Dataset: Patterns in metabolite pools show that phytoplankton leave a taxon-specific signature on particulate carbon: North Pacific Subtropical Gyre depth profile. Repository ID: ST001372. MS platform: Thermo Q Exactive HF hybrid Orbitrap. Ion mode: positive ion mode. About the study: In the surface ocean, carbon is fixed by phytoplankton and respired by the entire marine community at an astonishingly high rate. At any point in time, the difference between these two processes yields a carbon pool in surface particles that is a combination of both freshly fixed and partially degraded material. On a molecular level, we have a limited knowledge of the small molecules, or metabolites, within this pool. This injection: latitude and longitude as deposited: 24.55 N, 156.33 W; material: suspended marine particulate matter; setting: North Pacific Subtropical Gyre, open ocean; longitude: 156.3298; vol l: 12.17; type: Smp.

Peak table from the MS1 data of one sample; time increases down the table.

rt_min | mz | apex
7.74 | 197.046 | 6.7e4
7.74 | 380.096 | 6.3e4
7.74 | 275.088 | 5.7e4
7.74 | 266.101 | 4.5e4
7.74 | 253.577 | 4.5e4
7.74 | 278.027 | 2.9e5
7.74 | 294.000 | 2.2e5
7.74 | 156.991 | 1.6e5
7.74 | 189.060 | 1.5e5
7.74 | 195.550 | 1.5e5
7.74 | 339.069 | 1.5e5
7.74 | 450.249 | 1.0e5
7.74 | 370.067 | 1.0e5
7.74 | 195.050 | 1.0e5
7.74 | 433.223 | 9.3e4
7.74 | 360.118 | 9.2e4
7.74 | 209.573 | 8.2e4
7.74 | 175.535 | 7.7e4
7.74 | 190.058 | 7.5e4
7.74 | 216.561 | 5.3e4
7.74 | 415.212 | 5.0e4
7.74 | 160.031 | 4.3e4
7.76 | 289.144 | 9.9e4
7.77 | 95.050 | 5.3e5
7.77 | 215.090 | 9.5e4
7.77 | 136.062 | 6.5e5
7.77 | 141.047 | 3.5e5
7.77 | 195.123 | 2.3e5
7.77 | 104.071 | 1.7e5
7.77 | 127.039 | 1.3e5
7.77 | 231.116 | 1.3e5
7.77 | 126.055 | 5.6e4
7.78 | 185.154 | 4.9e4
7.81 | 136.062 | 6.8e5
7.81 | 309.131 | 3.6e5
7.81 | 141.047 | 3.5e5
7.81 | 304.176 | 2.5e5
7.81 | 113.060 | 2.3e5
7.81 | 156.991 | 1.6e5
7.81 | 332.207 | 1.3e5
7.81 | 287.149 | 5.7e4
7.83 | 156.991 | 1.6e5
7.84 | 201.185 | 1.9e5
7.85 | 225.055 | 5.4e4
7.88 | 131.035 | 7.7e4
7.89 | 433.223 | 9.3e4
7.90 | 265.104 | 6.7e4
7.90 | 322.243 | 6.0e4
7.90 | 195.138 | 4.5e4
7.91 | 255.159 | 4.0e5
7.91 | 300.217 | 1.1e5
7.91 | 272.186 | 7.6e4
7.92 | 183.175 | 8.4e4
7.92 | 375.290 | 5.0e4
7.92 | 260.122 | 1.1e5
7.93 | 289.249 | 2.7e5
7.93 | 95.050 | 2.1e5
7.93 | 348.202 | 1.7e5
7.93 | 266.173 | 1.6e5
7.93 | 353.157 | 1.2e5
7.93 | 250.199 | 6.6e4
7.94 | 358.175 | 3.7e5
7.94 | 236.086 | 1.4e5
7.94 | 470.333 | 9.9e4
7.94 | 179.086 | 6.2e4
7.94 | 375.202 | 5.5e4
7.94 | 140.015 | 4.4e4
7.95 | 312.170 | 5.9e4
7.96 | 156.991 | 1.6e5
7.97 | 95.050 | 2.1e5
7.97 | 188.564 | 2.0e5
7.97 | 196.597 | 6.2e4
7.97 | 304.691 | 1.4e5
7.97 | 231.159 | 5.0e4
7.99 | 136.062 | 4.2e5
7.99 | 141.047 | 2.1e5
8.00 | 95.050 | 2.0e5
8.00 | 180.039 | 4.4e4
8.01 | 156.991 | 1.6e5
8.02 | 190.050 | 3.9e5
8.02 | 192.565 | 1.6e5
8.02 | 261.128 | 1.0e5
8.02 | 245.079 | 7.3e4
8.02 | 270.131 | 7.3e4
8.02 | 229.105 | 4.9e4
8.02 | 121.029 | 4.6e4
8.02 | 311.136 | 4.4e4
8.02 | 111.021 | 3.5e5
8.02 | 227.164 | 5.1e4
8.03 | 195.123 | 1.6e5
8.03 | 131.035 | 9.1e4
8.05 | 156.991 | 1.7e5
8.07 | 195.123 | 1.9e5
8.07 | 131.035 | 9.3e4
8.08 | 94.546 | 8.7e4
8.09 | 433.223 | 6.4e5
8.09 | 450.249 | 3.1e5
8.09 | 297.628 | 1.2e5
8.09 | 331.191 | 7.1e4
8.09 | 301.180 | 5.8e4
